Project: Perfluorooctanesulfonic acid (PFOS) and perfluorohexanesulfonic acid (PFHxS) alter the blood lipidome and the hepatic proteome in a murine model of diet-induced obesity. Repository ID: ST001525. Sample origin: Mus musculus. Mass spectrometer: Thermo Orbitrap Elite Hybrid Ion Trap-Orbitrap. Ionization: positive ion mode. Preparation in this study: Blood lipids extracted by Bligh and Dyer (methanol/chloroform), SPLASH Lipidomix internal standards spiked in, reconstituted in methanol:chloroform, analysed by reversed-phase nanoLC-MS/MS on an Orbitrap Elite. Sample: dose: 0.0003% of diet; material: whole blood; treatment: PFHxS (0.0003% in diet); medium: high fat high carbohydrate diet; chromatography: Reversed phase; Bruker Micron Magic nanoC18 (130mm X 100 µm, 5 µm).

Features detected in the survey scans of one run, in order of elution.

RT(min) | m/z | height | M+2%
2.65 | 485.358 | 7.7e3 | -
2.65 | 437.126 | 2.3e3 | -
2.73 | 414.269 | 1.1e4 | -
2.73 | 351.189 | 4.2e3 | -
2.73 | 387.199 | 4.1e3 | -
2.73 | 390.961 | 3.9e3 | -
2.73 | 374.989 | 3.8e3 | -
2.73 | 359.167 | 3.5e3 | -
2.73 | 351.141 | 3.3e3 | -
2.73 | 363.162 | 3.1e3 | -
2.73 | 402.218 | 2.6e3 | -
2.73 | 382.228 | 2.4e3 | -
2.73 | 357.151 | 2.4e3 | -
2.73 | 413.178 | 2.0e3 | -
2.80 | 357.072 | 1.0e4 | -
2.80 | 541.120 | 9.4e3 | 26
2.80 | 395.048 | 8.8e3 | -
2.80 | 374.037 | 3.8e3 | -
2.80 | 439.074 | 3.6e3 | -
2.80 | 451.037 | 2.7e3 | -
2.80 | 442.301 | 2.2e3 | -
2.80 | 452.870 | 2.2e3 | -
2.80 | 495.063 | 1.9e3 | -
2.80 | 391.016 | 1.9e3 | -
2.80 | 368.888 | 1.9e3 | -
2.80 | 421.328 | 1.4e3 | -
2.80 | 426.291 | 1.3e3 | -
2.87 | 396.019 | 7.5e3 | -
2.87 | 357.008 | 1.7e3 | -
2.94 | 1037.270 | 1.3e4 | 78
2.94 | 1111.288 | 1.2e4 | 106
2.94 | 815.214 | 1.1e4 | -
2.94 | 1186.308 | 8.8e3 | 70
2.94 | 1294.362 | 7.9e3 | -
2.94 | 964.252 | 6.2e3 | -
2.94 | 380.969 | 5.6e3 | -
2.94 | 983.256 | 5.5e3 | -
2.94 | 982.256 | 5.4e3 | -
2.94 | 1077.303 | 4.8e3 | -
2.94 | 1115.286 | 4.3e3 | -
